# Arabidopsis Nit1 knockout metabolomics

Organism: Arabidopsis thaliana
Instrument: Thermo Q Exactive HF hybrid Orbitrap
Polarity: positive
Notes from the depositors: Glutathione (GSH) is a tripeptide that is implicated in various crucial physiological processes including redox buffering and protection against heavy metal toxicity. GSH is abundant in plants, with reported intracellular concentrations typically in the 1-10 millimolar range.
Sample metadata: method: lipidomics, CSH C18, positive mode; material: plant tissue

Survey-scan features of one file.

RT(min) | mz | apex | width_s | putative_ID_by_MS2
0.38 | 414.1615 | 2.6e7 | 2 |
0.38 | 252.1087 | 1.2e7 | 2 | C10H22NO2S2+
0.38 | 258.1101 | 6.8e6 | 1 |
0.39 | 196.0640 | 2.9e8 | 1 |
0.39 | 147.0764 | 3.9e7 | 1 |
0.39 | 130.0499 | 2.5e7 | 1 | C5H8NO3+
0.39 | 595.1662 | 1.7e7 | 2 |
0.39 | 399.1221 | 1.2e7 | 1 |
0.39 | 611.1609 | 8.1e6 | 1 |
0.39 | 360.1503 | 5.4e6 | 2 |
0.39 | 234.0199 | 1.3e8 | 1 |
0.39 | 311.1273 | 2.6e7 | 1 |
0.39 | 207.0653 | 1.2e7 | 2 | C11H11O4+
0.39 | 225.0759 | 1.2e7 | 2 | Sinapic acid, C11H12O5 [M+H]+
0.39 | 579.1713 | 9.1e6 | 2 |
0.39 | 633.1214 | 8.1e6 | 1 |
0.39 | 314.0919 | 8.0e6 | 1 |
0.39 | 381.0798 | 7.7e6 | 2 |
0.39 | 218.0459 | 7.4e6 | 1 |
0.39 | 404.1554 | 6.0e6 | 3 |
0.40 | 425.0847 | 4.8e7 | 2 |
0.40 | 358.0901 | 2.2e7 | 1 |
0.40 | 219.0268 | 1.2e7 | 1 |
0.40 | 631.1430 | 1.0e7 | 2 |
0.40 | 381.0949 | 9.8e6 | 2 |
0.40 | 829.2326 | 9.3e6 | 1 |
0.40 | 558.2816 | 8.4e6 | 2 |
0.40 | 337.0721 | 8.4e6 | 1 |
0.40 | 313.0323 | 8.1e6 | 1 |
0.40 | 411.1055 | 6.4e6 | 1 |
0.40 | 143.0817 | 5.5e6 | 2 |
0.41 | 277.1662 | 2.1e7 | 2 | C14H21N4O2+
0.41 | 139.9148 | 9.8e6 | 2 |
0.41 | 271.9758 | 7.3e6 | 2 |
0.41 | 131.1292 | 1.6e8 | 2 | C5H14N4 [M+H]+
0.41 | 132.1325 | 9.6e6 | 2 |
0.41 | 290.8475 | 8.3e6 | 1 |
0.41 | 252.0457 | 7.0e6 | 2 |
0.41 | 206.8861 | 6.1e6 | 1 |
0.43 | 184.0195 | 1.6e7 | 2 |
0.43 | 146.0635 | 5.5e7 | 2 | C6H12NOS+
0.43 | 163.1231 | 4.9e7 | 2 |
0.45 | 457.1111 | 8.4e7 | 2 |
0.45 | 130.1592 | 3.3e7 | 2 | C8H20N+
0.45 | 436.1817 | 3.0e7 | 2 |
0.45 | 155.1544 | 1.8e7 | 2 | C9H19N2+
0.45 | 425.1574 | 1.3e7 | 4 |
0.45 | 207.1382 | 7.5e6 | 2 |
0.45 | 409.1628 | 5.5e6 | 2 |
0.46 | 441.1371 | 2.0e7 | 2 |
0.46 | 164.0199 | 6.9e6 | 2 | C5H10NOS2+
0.46 | 517.2034 | 5.7e6 | 2 |
0.46 | 160.0758 | 5.7e6 | 2 | C10H10NO+
0.47 | 374.0641 | 5.4e6 | 2 | C16H17KNO7+
0.47 | 178.0357 | 3.2e8 | 2 | C6H12NOS2+
0.47 | 202.1263 | 3.0e7 | 2 | 9-methanesulfinylnonanenitrile, C10H19NOS [M+H]+
0.47 | 223.0936 | 1.4e7 | 2 |
0.47 | 258.1340 | 5.5e6 | 2 |
0.48 | 192.0514 | 5.3e7 | 2 |
0.48 | 197.1175 | 2.5e7 | 2 | Loliolide, C11H16O3 [M+H]+
0.48 | 236.1132 | 6.7e6 | 2 |
0.49 | 186.2219 | 2.2e7 | 2 | C12H28N+
0.50 | 216.1960 | 1.3e7 | 2 |
0.51 | 206.0671 | 7.5e6 | 2 |
0.51 | 244.1911 | 3.0e7 | 2 | C13H26NO3+
0.51 | 226.1804 | 2.6e7 | 2 |
0.51 | 289.2489 | 9.6e6 | 2 | C15H33N2O3+
0.52 | 171.1494 | 3.0e7 | 2 | C9H19N2O+
0.53 | 230.2118 | 6.5e6 | 2 | C13H28NO2+
0.53 | 158.0966 | 6.7e6 | 2 |
0.54 | 220.0828 | 2.7e7 | 2 |
0.56 | 228.1962 | 4.1e7 | 3 | C13H26NO2+
0.56 | 273.2540 | 9.6e6 | 3 |
0.58 | 201.0483 | 8.5e6 | 2 |
0.58 | 234.0984 | 1.3e8 | 2 |
0.58 | 279.1575 | 1.2e7 | 2 |
0.59 | 279.0937 | 5.5e6 | 2 |
0.66 | 225.1964 | 2.8e7 | 2 | C13H24N2O [M+H]+
0.66 | 1049.3269 | 7.0e6 | 2 |
0.69 | 460.2699 | 1.5e7 | 2 |
0.69 | 432.2385 | 1.3e7 | 2 |
0.69 | 415.2120 | 1.1e7 | 2 |
0.73 | 341.2804 | 3.6e7 | 2 | CUDA (internal standard), C19H36N2O3 [M+H]+
1.01 | 286.2744 | 1.1e7 | 4 |
1.02 | 452.3224 | 2.3e7 | 3 |
1.11 | 313.1438 | 1.1e7 | 3 | C19H20O4 [M+H]+
1.12 | 358.2017 | 7.7e6 | 2 | C21H28NO4+
1.15 | 269.2016 | 2.6e7 | 3 | C18H24N2 [M+H]+
1.21 | 279.1594 | 7.6e7 | 3 |
1.21 | 149.0235 | 4.9e7 | 3 | C8H5O3+
1.21 | 324.2173 | 2.6e7 | 3 |
1.21 | 301.1414 | 1.7e7 | 3 |
1.21 | 205.0862 | 1.2e7 | 3 | C12H13O3+
1.23 | 247.2271 | 7.6e6 | 3 |
1.26 | 466.2935 | 1.3e7 | 3 | LPE 17:1, C22H44NO7P [M+H]+
1.32 | 502.3169 | 1.5e7 | 3 | C29H44NO6+
1.32 | 485.2903 | 7.8e6 | 3 | C29H41O6+
1.33 | 530.3484 | 1.2e7 | 3 | C31H48NO6+
1.68 | 393.2793 | 5.7e6 | 3 | C27H37O2+
1.71 | 510.3562 | 7.9e7 | 3 |
1.71 | 532.3381 | 1.2e7 | 2 |
1.74 | 530.3487 | 5.6e6 | 3 | C31H48NO6+
1.83 | 149.0236 | 6.0e6 | 11 | C8H5O3+
1.89 | 502.3170 | 2.7e8 | 3 | C29H44NO6+
1.89 | 530.3484 | 1.5e8 | 3 | C31H48NO6+
1.89 | 485.2904 | 1.2e8 | 3 |
1.89 | 507.2721 | 2.9e7 | 3 |
1.89 | 337.2013 | 8.2e6 | 3 | C19H29O5+
1.89 | 991.5557 | 7.1e6 | 2 |
1.89 | 572.3956 | 6.9e6 | 3 | C34H54NO6+
1.97 | 798.4930 | 1.0e7 | 3 |
1.98 | 991.5559 | 7.7e6 | 3 |
1.99 | 485.2905 | 5.3e7 | 3 |
2.08 | 530.3486 | 8.2e6 | 4 | C31H48NO6+
2.16 | 662.4402 | 5.9e6 | 3 | C34H65NO9P+
2.17 | 149.0236 | 6.0e6 | 15 | C8H5O3+
2.18 | 601.4257 | 2.1e7 | 4 | C40H57O4+
2.18 | 583.4154 | 7.6e6 | 4 |
2.21 | 485.2905 | 1.2e7 | 3 | C29H41O6+
2.21 | 507.2725 | 7.9e6 | 3 | C29H40NaO6+
2.21 | 530.3486 | 6.9e6 | 3 | C31H48NO6+
2.28 | 583.4155 | 1.8e7 | 4 |
2.28 | 601.4255 | 1.7e7 | 4 | C40H57O4+
2.28 | 565.4050 | 5.4e6 | 3 | C40H53O2+
2.29 | 149.0236 | 6.7e6 | 4 | C8H5O3+
2.31 | 485.2905 | 7.6e6 | 2 | C29H41O6+
2.31 | 507.2724 | 6.3e6 | 2 |
2.31 | 530.3486 | 5.6e6 | 2 | C31H48NO6+
2.39 | 601.4256 | 6.6e7 | 3 | C40H57O4+
2.39 | 583.4154 | 2.4e7 | 3 |
2.39 | 600.4179 | 1.3e7 | 4 |
2.39 | 623.4078 | 1.1e7 | 3 | C40H56NaO4+
2.39 | 565.4048 | 9.6e6 | 3 | C40H53O2+
2.39 | 270.3158 | 7.2e6 | 3 | C18H40N+
2.40 | 297.2792 | 2.1e7 | 2 |
2.40 | 149.0235 | 7.1e6 | 3 | C8H5O3+
2.42 | 800.5085 | 1.7e7 | 3 | C42H75NO11P+
2.53 | 149.0236 | 6.4e6 | 4 | C8H5O3+
2.54 | 826.5244 | 1.3e7 | 3 |
2.59 | 353.2667 | 2.0e7 | 3 |
2.60 | 638.4402 | 1.2e7 | 3 | C32H65NO9P+
2.60 | 149.0236 | 7.7e6 | 4 | C8H5O3+
2.62 | 679.4192 | 5.6e6 | 3 |
2.63 | 601.4259 | 7.4e7 | 3 | C40H57O4+
2.64 | 784.4771 | 1.3e7 | 3 | C41H71NO11P+
2.64 | 149.0236 | 7.5e6 | 7 | C8H5O3+
2.64 | 583.4154 | 6.0e6 | 5 |
2.73 | 520.2835 | 6.4e6 | 2 |
2.83 | 228.1962 | 8.9e6 | 2 | C13H26NO2+
2.83 | 431.3850 | 7.6e6 | 2 |
2.88 | 601.4262 | 5.1e7 | 3 | C40H57O4+
2.89 | 149.0236 | 1.0e7 | 11 | C8H5O3+
2.96 | 828.5402 | 3.9e7 | 3 |
2.97 | 601.4262 | 1.2e8 | 2 | C40H57O4+
2.97 | 228.1962 | 1.7e7 | 2 | C13H26NO2+
2.97 | 149.0236 | 1.2e7 | 4 | C8H5O3+
2.97 | 583.4154 | 8.6e6 | 3 |
2.97 | 783.4668 | 8.2e6 | 3 |
2.98 | 431.3848 | 6.9e6 | 2 |
2.98 | 244.1911 | 5.7e6 | 2 | C13H26NO3+
3.01 | 367.2824 | 2.1e7 | 2 |
3.03 | 786.4928 | 4.4e7 | 2 | C41H73NO11P+
3.03 | 808.4750 | 7.0e6 | 2 | C41H72NNaO11P+
3.05 | 149.0236 | 1.4e7 | 7 | C8H5O3+
3.07 | 601.4262 | 7.5e7 | 3 | C40H57O4+
3.09 | 785.4824 | 7.6e6 | 2 |
3.12 | 585.4311 | 1.8e7 | 2 | C40H57O3+
3.13 | 284.2952 | 3.9e7 | 2 |
3.14 | 381.3003 | 3.8e7 | 2 | C23H41O4+
3.14 | 149.0236 | 1.7e7 | 6 | C8H5O3+
3.16 | 416.3375 | 2.5e8 | 2 | C23H46NO5+
3.16 | 421.2927 | 1.7e8 | 2 |
3.16 | 399.3110 | 9.3e6 | 3 | C23H43O5+
3.16 | 826.5605 | 6.5e6 | 2 | C45H81NO10P+
3.17 | 339.2898 | 2.0e7 | 2 | C21H39O3+
3.18 | 444.3688 | 6.0e6 | 3 |
3.19 | 804.5399 | 2.4e7 | 2 |
3.21 | 601.4259 | 6.8e7 | 3 | C40H57O4+
3.23 | 149.0236 | 2.3e7 | 6 | C8H5O3+
3.23 | 796.5496 | 7.8e6 | 3 |
3.24 | 585.4310 | 1.4e7 | 2 | C40H57O3+
3.24 | 762.4929 | 1.2e8 | 2 | C39H73NO11P+
3.24 | 784.4748 | 1.7e7 | 2 |
3.27 | 813.5131 | 6.1e6 | 3 |
3.27 | 359.3160 | 5.6e7 | 2 | C21H43O4+
3.27 | 376.3427 | 5.2e7 | 2 | MG 18:0, C21H42O4 [M+NH4]+
3.27 | 739.6072 | 2.5e7 | 2 |
3.27 | 341.3054 | 1.1e7 | 2 | C21H41O3+
3.28 | 381.2980 | 2.8e8 | 2 |
3.29 | 589.4109 | 7.1e6 | 2 |
3.29 | 788.5083 | 5.8e6 | 2 |
3.32 | 585.4311 | 1.6e7 | 2 | C40H57O3+
3.41 | 854.5922 | 6.3e6 | 3 |
3.44 | 149.0236 | 4.5e7 | 9 | C8H5O3+
3.44 | 789.5130 | 1.4e7 | 2 |
3.44 | 205.0862 | 5.5e6 | 56 | C12H13O3+
3.44 | 551.4256 | 8.7e8 | 2 |
3.44 | 391.2847 | 7.4e8 | 2 |
3.44 | 568.4274 | 6.0e7 | 2 |
3.44 | 569.4336 | 5.1e7 | 2 | C40H57O2+
3.44 | 279.1594 | 4.8e7 | 46 |
3.44 | 613.4259 | 2.7e7 | 2 |
3.44 | 436.3425 | 2.2e7 | 2 |
3.44 | 567.4203 | 2.2e7 | 2 |
3.44 | 478.3897 | 1.8e7 | 2 |
3.44 | 533.4146 | 1.1e7 | 2 |
3.44 | 585.4310 | 1.0e7 | 2 | Antheraxanthin, C40H56O3 [M+H]+
3.44 | 150.0268 | 1.0e7 | 2 |
3.44 | 137.8536 | 9.0e6 | 2 |
3.44 | 459.3623 | 7.8e6 | 2 |
3.44 | 796.5500 | 7.0e6 | 2 |
3.44 | 345.2580 | 6.9e6 | 2 |
3.44 | 549.4110 | 6.1e6 | 2 |
3.44 | 137.8570 | 5.9e6 | 2 |
3.44 | 850.5965 | 5.8e6 | 2 |
3.44 | 307.2423 | 5.8e6 | 2 |
3.44 | 784.5578 | 5.6e6 | 2 |
3.45 | 413.2664 | 1.0e7 | 3 |
3.46 | 812.5454 | 5.7e6 | 4 |
3.48 | 371.3159 | 2.2e8 | 2 | Di(2-ethylhexyl) adipate, C22H42O4 [M+H]+
3.48 | 388.3426 | 6.9e7 | 2 | C22H42O4 [M+NH4]+
3.48 | 416.3738 | 2.6e7 | 2 |
3.48 | 458.4208 | 9.2e6 | 2 | C27H56NO4+
3.48 | 259.1907 | 5.7e6 | 2 |
3.49 | 636.4608 | 9.4e6 | 2 | C33H67NO8P+
3.50 | 856.5253 | 7.7e7 | 2 |
3.50 | 338.3421 | 2.4e7 | 2 |
3.50 | 872.5293 | 1.2e7 | 2 |
3.50 | 595.4727 | 1.2e7 | 2 | C39H63O4+
3.50 | 808.5525 | 1.1e7 | 2 |
3.52 | 736.5008 | 3.1e7 | 2 |
3.53 | 741.4561 | 1.6e7 | 2 |
3.53 | 415.3575 | 6.0e6 | 2 | C28H47O2+
3.55 | 772.4894 | 9.6e6 | 2 |
3.56 | 750.5079 | 1.3e8 | 2 | C42H72NO8P [M+H]+
3.56 | 931.5398 | 5.0e7 | 4 |
3.58 | 926.5852 | 1.7e8 | 2 |
3.58 | 585.4521 | 1.9e7 | 2 | C37H61O5+
3.59 | 790.5239 | 1.6e7 | 2 |
3.64 | 312.3265 | 1.3e7 | 2 |
3.64 | 351.2687 | 8.8e6 | 2 | C25H35O+
3.66 | 767.4716 | 1.0e7 | 3 |
3.67 | 431.1793 | 4.6e7 | 2 |
3.68 | 338.3422 | 1.4e8 | 3 | C22H44NO+
3.68 | 360.3242 | 1.8e7 | 2 |
3.68 | 675.6776 | 1.6e7 | 2 | C44H87N2O2+
3.68 | 788.5450 | 1.5e7 | 3 |
3.69 | 755.4717 | 2.1e7 | 2 |
3.69 | 750.5163 | 1.7e7 | 2 |
3.69 | 820.5502 | 6.7e6 | 3 |
3.70 | 791.5287 | 9.8e6 | 2 |
3.70 | 774.5655 | 6.8e6 | 2 |
3.70 | 149.0236 | 2.5e7 | 7 | C8H5O3+
3.70 | 761.4976 | 1.3e7 | 2 |
3.70 | 850.5971 | 1.2e7 | 3 |
3.70 | 783.4799 | 5.9e6 | 2 |
3.71 | 764.5243 | 1.1e7 | 3 | C43H75NO8P+
3.73 | 429.3733 | 2.8e7 | 3 | C29H49O2+
3.73 | 784.5501 | 7.6e6 | 5 | C43H79NO9P+
3.74 | 186.0584 | 1.0e7 | 42 |
3.75 | 858.5414 | 3.0e7 | 2 |
3.76 | 551.4257 | 6.0e7 | 3 |
3.76 | 568.4282 | 1.5e7 | 3 |
3.76 | 874.5452 | 1.3e7 | 3 | PI 36:5, C45H77O13P [M+NH4]+
3.76 | 597.4886 | 1.1e7 | 3 | C39H65O4+
3.77 | 377.2843 | 1.3e7 | 3 |
3.78 | 762.5105 | 9.6e6 | 3 |
3.78 | 383.3677 | 5.8e6 | 3 | C28H47+
3.79 | 738.5166 | 2.4e7 | 2 |
3.80 | 743.4718 | 3.7e7 | 3 |
3.81 | 420.3193 | 2.4e7 | 7 |
3.81 | 130.1592 | 1.2e7 | 71 | C8H20N+
3.82 | 632.3955 | 1.3e7 | 3 | C39H54NO6+
3.82 | 441.2980 | 8.2e6 | 3 |
3.83 | 149.0235 | 2.2e7 | 3 | C8H5O3+
3.83 | 464.3740 | 1.3e7 | 4 |
3.83 | 774.5051 | 6.4e6 | 3 | C42H74NO8P [M+Na]+
3.83 | 419.3159 | 8.1e7 | 7 |
3.84 | 752.5236 | 1.4e8 | 3 | C42H75NO8P+
3.84 | 933.5556 | 4.6e7 | 2 |
3.85 | 928.6003 | 5.8e7 | 3 |
3.85 | 587.4671 | 5.9e6 | 2 |
3.86 | 769.4856 | 7.1e7 | 1 |
3.86 | 792.5645 | 1.7e7 | 1 |
3.86 | 818.5552 | 1.6e7 | 1 |
3.88 | 764.5323 | 3.3e9 | 4 |
3.88 | 585.4520 | 5.1e8 | 3 | C37H61O5+
3.88 | 335.2583 | 4.1e7 | 4 |
3.88 | 307.2270 | 3.2e7 | 4 | C19H31O3+
3.88 | 191.1293 | 3.2e7 | 4 |
3.88 | 567.4414 | 2.8e7 | 3 | C37H59O4+
3.88 | 191.1349 | 2.5e7 | 4 |
3.88 | 747.5049 | 1.6e7 | 3 |
3.88 | 191.3799 | 1.6e7 | 4 |
3.88 | 191.3855 | 1.1e7 | 4 |
3.90 | 551.4257 | 2.5e7 | 2 |
3.92 | 778.5392 | 1.9e9 | 3 | C44H76NO8P [M+H]+
3.92 | 194.6312 | 1.9e7 | 3 |
3.92 | 194.6369 | 1.4e7 | 3 |
3.92 | 194.8818 | 9.5e6 | 3 |
3.92 | 194.8876 | 6.8e6 | 3 |
3.94 | 238.6573 | 6.3e6 | 3 |
3.95 | 954.6165 | 9.1e8 | 3 |
3.95 | 613.4833 | 1.0e8 | 3 | C39H65O5+
3.95 | 238.6495 | 9.6e6 | 3 |
3.95 | 238.9003 | 5.5e6 | 3 |
3.95 | 959.5715 | 1.5e7 | 3 |
3.97 | 834.5409 | 1.9e8 | 2 |
3.97 | 822.5658 | 7.0e6 | 2 | C46H80NO9P [M+H]+
3.98 | 149.0235 | 1.5e7 | 3 | C8H5O3+
3.98 | 934.6414 | 1.1e7 | 2 |
3.99 | 740.5240 | 1.7e7 | 3 | C41H75NO8P+
4.00 | 760.5135 | 5.9e8 | 3 |
4.00 | 571.4729 | 4.0e8 | 3 | C37H63O4+
4.00 | 743.4872 | 1.4e8 | 3 |
4.00 | 397.3833 | 1.3e7 | 3 |
4.00 | 594.4736 | 1.2e7 | 3 |
4.00 | 190.1248 | 6.1e6 | 3 |
4.01 | 818.5552 | 1.2e7 | 2 |
4.01 | 788.5452 | 1.2e7 | 4 |
4.01 | 848.5809 | 8.7e6 | 2 | C48H82NO9P [M+H]+
4.01 | 424.7940 | 5.4e6 | 3 |
4.01 | 850.5454 | 5.1e7 | 4 | PI 34:3, C43H77O13P [M+NH4]+
4.01 | 833.5188 | 2.5e7 | 4 |
4.02 | 766.5388 | 3.3e7 | 4 |
4.02 | 366.3735 | 7.4e6 | 3 | C24H48NO+
4.04 | 736.4927 | 8.0e7 | 3 | PE 36:6, C41H70NO8P [M+H]+
4.05 | 784.5495 | 1.2e7 | 2 | C43H79NO9P+
4.05 | 734.5217 | 8.9e6 | 2 |
4.05 | 876.5610 | 7.5e6 | 2 |
4.05 | 599.5042 | 5.8e6 | 2 |
4.05 | 728.5240 | 7.5e7 | 2 | C40H74NO8P [M+H]+
4.05 | 904.6007 | 6.0e6 | 3 |
4.08 | 909.5565 | 6.4e6 | 3 |
4.08 | 820.5501 | 6.2e6 | 4 |
4.08 | 783.5030 | 5.5e6 | 2 |
4.09 | 279.1594 | 2.9e7 | 16 |
4.09 | 149.0236 | 2.1e7 | 8 | C8H5O3+
4.09 | 758.4980 | 1.9e7 | 3 |
4.09 | 939.5497 | 5.6e6 | 3 |
4.09 | 769.4872 | 5.5e6 | 6 |
4.10 | 740.5319 | 2.0e7 | 3 |
4.10 | 745.4877 | 1.5e7 | 3 |
4.10 | 186.0584 | 1.0e7 | 11 |
4.10 | 391.2848 | 6.9e6 | 17 |
4.14 | 130.1592 | 1.3e7 | 18 | C8H20N+
4.14 | 728.5239 | 6.4e7 | 3 | C40H74NO8P [M+H]+
4.14 | 149.0235 | 1.7e7 | 6 | C8H5O3+
4.14 | 935.5717 | 1.1e7 | 4 |
4.16 | 754.5396 | 2.2e8 | 4 |
4.17 | 762.5292 | 8.2e7 | 3 | PG 34:3, C40H73O10P [M+NH4]+
4.17 | 930.6163 | 2.5e7 | 3 |
4.18 | 573.4886 | 7.3e7 | 3 |
4.18 | 745.5031 | 2.1e7 | 3 | C40H73O10P [M+H]+
4.19 | 794.5790 | 1.2e7 | 3 |
4.19 | 771.5022 | 3.9e7 | 3 |
4.19 | 335.2583 | 9.0e6 | 3 | C21H35O3+
4.19 | 309.2426 | 6.5e6 | 3 | C19H33O3+
4.21 | 766.5478 | 7.2e8 | 3 |
4.21 | 587.4677 | 9.8e7 | 3 |
4.21 | 732.5629 | 4.8e7 | 2 | C40H77NO10 [M+H]+
4.21 | 570.5099 | 1.1e7 | 2 | C34H68NO5+
4.21 | 569.4571 | 7.4e6 | 3 | C37H61O4+
4.21 | 191.6333 | 7.4e6 | 3 |
4.24 | 474.4160 | 1.1e7 | 3 | DG 24:0, C27H52O5 [M+NH4]+
4.25 | 780.5553 | 3.0e9 | 3 | C44H78NO8P [M+H]+
4.25 | 195.1352 | 3.2e7 | 3 |
4.25 | 195.1409 | 2.0e7 | 3 |
4.25 | 195.3857 | 1.6e7 | 3 |
4.25 | 195.3915 | 9.7e6 | 3 |
4.27 | 956.6315 | 1.6e8 | 3 |
4.28 | 712.4932 | 8.6e6 | 4 | PE 34:4, C39H70NO8P [M+H]+
4.28 | 797.5180 | 2.0e7 | 4 |
4.29 | 792.5634 | 2.5e9 | 3 |
4.29 | 613.4833 | 3.3e8 | 3 | C39H64O5 [M+H]+
4.29 | 335.2583 | 4.5e7 | 3 |
4.29 | 836.5563 | 4.2e7 | 4 |
4.29 | 198.1371 | 2.5e7 | 3 |
4.29 | 198.1430 | 1.8e7 | 3 |
4.29 | 595.4727 | 1.4e7 | 3 | C39H63O4+
4.29 | 198.3877 | 1.3e7 | 3 |
4.29 | 775.5376 | 8.6e6 | 3 |
4.29 | 198.3936 | 8.6e6 | 3 |
4.33 | 573.4884 | 1.9e8 | 4 |
4.33 | 742.5393 | 6.2e7 | 3 | C41H76NO8P [M+H]+
4.33 | 850.5971 | 1.0e7 | 2 |
4.34 | 762.5290 | 2.4e8 | 3 | PG 34:3, C40H73O10P [M+NH4]+
4.34 | 745.5026 | 6.2e7 | 3 | C40H74O10P+
4.34 | 820.5955 | 1.1e7 | 5 |
4.34 | 130.1592 | 8.8e6 | 1 | C8H20N+
4.35 | 575.5038 | 1.2e8 | 3 |
4.35 | 852.5609 | 9.5e7 | 3 | PI 34:2, C43H79O13P [M+NH4]+
4.35 | 806.5704 | 4.7e7 | 3 | C46H81NO8P+
4.35 | 835.5343 | 4.5e7 | 3 | C43H79O13P [M+H]+
4.36 | 768.5547 | 5.5e7 | 4 |
4.38 | 738.5084 | 4.2e8 | 2 | PE 36:5, C41H72NO8P [M+H]+
4.38 | 982.6475 | 4.7e7 | 3 |
4.38 | 754.5404 | 2.2e7 | 3 | MGDG 33:4, C42H72O10 [M+NH4]+
4.40 | 987.6028 | 8.2e6 | 3 |
4.41 | 730.5396 | 9.0e7 | 3 | C40H77NO8P+
